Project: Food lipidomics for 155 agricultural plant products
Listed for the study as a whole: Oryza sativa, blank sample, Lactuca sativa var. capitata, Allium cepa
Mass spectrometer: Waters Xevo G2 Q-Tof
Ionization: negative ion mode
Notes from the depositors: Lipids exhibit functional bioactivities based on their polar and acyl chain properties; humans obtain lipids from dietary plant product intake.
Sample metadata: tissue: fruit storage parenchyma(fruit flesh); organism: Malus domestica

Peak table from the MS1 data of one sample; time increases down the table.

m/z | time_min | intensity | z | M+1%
324.715 | 10.04 | 1.4e2 | - | -
107.024 | 10.05 | 2.4e2 | - | -
182.837 | 10.05 | 1.3e2 | - | -
101.937 | 10.05 | 1.5e2 | - | -
142.881 | 10.06 | 3.1e2 | - | -
124.053 | 10.06 | 1.5e2 | - | -
670.448 | 10.06 | 1.8e2 | - | -
148.055 | 10.06 | 2.5e2 | - | -
160.978 | 10.06 | 1.3e2 | - | -
219.847 | 10.07 | 4.4e2 | - | -
695.459 | 10.08 | 2.6e2 | - | -
485.274 | 10.08 | 1.3e2 | - | -
245.948 | 10.09 | 1.4e2 | - | -
320.716 | 10.09 | 3.3e2 | - | -
187.944 | 10.09 | 2.2e2 | - | -
159.977 | 10.09 | 1.8e2 | - | -
123.053 | 10.09 | 1.5e2 | - | -
101.938 | 10.10 | 2.4e2 | - | -
136.054 | 10.10 | 2.0e2 | - | -
110.040 | 10.10 | 9.3e1 | - | -
696.457 | 10.11 | 1.3e2 | - | -
697.481 | 10.11 | 1.0e2 | - | -
180.862 | 10.11 | 1.6e2 | - | -
695.472 | 10.11 | 1.2e2 | - | -
756.437 | 10.11 | 9.7e1 | - | -
130.042 | 10.12 | 2.4e2 | - | -
150.066 | 10.12 | 1.5e2 | - | -
185.913 | 10.12 | 2.8e2 | - | -
187.949 | 10.12 | 1.7e2 | - | -
167.881 | 10.12 | 1.3e2 | - | -
221.841 | 10.13 | 1.2e2 | - | -
693.446 | 10.13 | 2.1e2 | - | -
257.820 | 10.13 | 1.2e2 | - | -
320.720 | 10.14 | 3.7e2 | - | -
187.937 | 10.15 | 3.0e2 | - | -
142.885 | 10.15 | 2.8e2 | - | -
219.847 | 10.15 | 2.1e2 | - | -
119.027 | 10.15 | 1.0e2 | - | -
221.844 | 10.16 | 3.2e2 | - | -
197.810 | 10.16 | 1.9e2 | - | -
318.720 | 10.17 | 2.8e2 | - | -
106.042 | 10.17 | 1.6e2 | - | -
158.892 | 10.17 | 1.1e2 | - | -
219.852 | 10.18 | 2.6e2 | - | -
107.026 | 10.18 | 2.0e2 | - | -
137.035 | 10.18 | 1.0e2 | - | -
695.474 | 10.18 | 4.7e2 | 1 | 29
300.208 | 10.18 | 2.0e2 | - | -
286.754 | 10.18 | 9.2e1 | - | -
428.630 | 10.18 | 3.3e2 | - | -
221.845 | 10.19 | 2.7e2 | - | -
319.224 | 10.19 | 1.4e2 | - | -
669.458 | 10.19 | 2.2e2 | - | -
195.815 | 10.21 | 2.2e2 | - | -
318.717 | 10.21 | 2.0e2 | - | -
120.058 | 10.21 | 1.3e2 | - | -
243.952 | 10.21 | 9.7e1 | - | -
255.826 | 10.21 | 2.4e2 | - | -
130.043 | 10.21 | 2.4e2 | - | -
324.714 | 10.21 | 1.9e2 | - | -
146.966 | 10.21 | 4.7e2 | - | -
669.447 | 10.22 | 2.7e2 | - | -
139.010 | 10.23 | 1.4e2 | - | -
119.950 | 10.23 | 2.3e2 | - | -
182.834 | 10.23 | 1.5e2 | - | -
157.932 | 10.23 | 1.4e2 | - | -
197.807 | 10.25 | 3.2e2 | - | -
148.053 | 10.25 | 2.0e2 | - | -
319.223 | 10.26 | 1.3e2 | - | -
695.465 | 10.26 | 2.2e2 | - | -
146.963 | 10.27 | 2.1e2 | - | -
300.209 | 10.27 | 1.3e2 | - | -
669.449 | 10.27 | 2.8e2 | - | -
101.934 | 10.27 | 2.1e2 | - | -
106.042 | 10.27 | 2.1e2 | - | -
144.883 | 10.28 | 4.1e2 | - | -
430.639 | 10.29 | 1.5e2 | - | -
159.977 | 10.30 | 1.5e2 | - | -
324.717 | 10.31 | 2.5e2 | - | -
691.430 | 10.31 | 1.7e2 | - | -
187.938 | 10.31 | 1.4e2 | - | -
148.054 | 10.31 | 2.8e2 | - | -
201.959 | 10.31 | 2.4e2 | - | -
300.202 | 10.32 | 2.2e2 | - | -
199.809 | 10.32 | 2.1e2 | - | -
115.031 | 10.32 | 9.5e1 | - | -
115.003 | 10.32 | 1.9e2 | - | -
197.809 | 10.33 | 2.1e2 | - | -
136.058 | 10.33 | 1.2e2 | - | -
219.849 | 10.33 | 2.3e2 | - | -
134.894 | 10.33 | 1.5e2 | - | -
134.035 | 10.34 | 2.1e2 | - | -
159.985 | 10.34 | 1.5e2 | - | -
695.471 | 10.34 | 1.8e2 | - | -
115.007 | 10.34 | 1.7e2 | - | -
160.050 | 10.34 | 1.3e2 | - | -
430.627 | 10.34 | 9.1e1 | - | -
671.475 | 10.35 | 1.3e2 | - | -
146.964 | 10.36 | 4.1e2 | - | -
243.902 | 10.36 | 2.0e2 | - | -
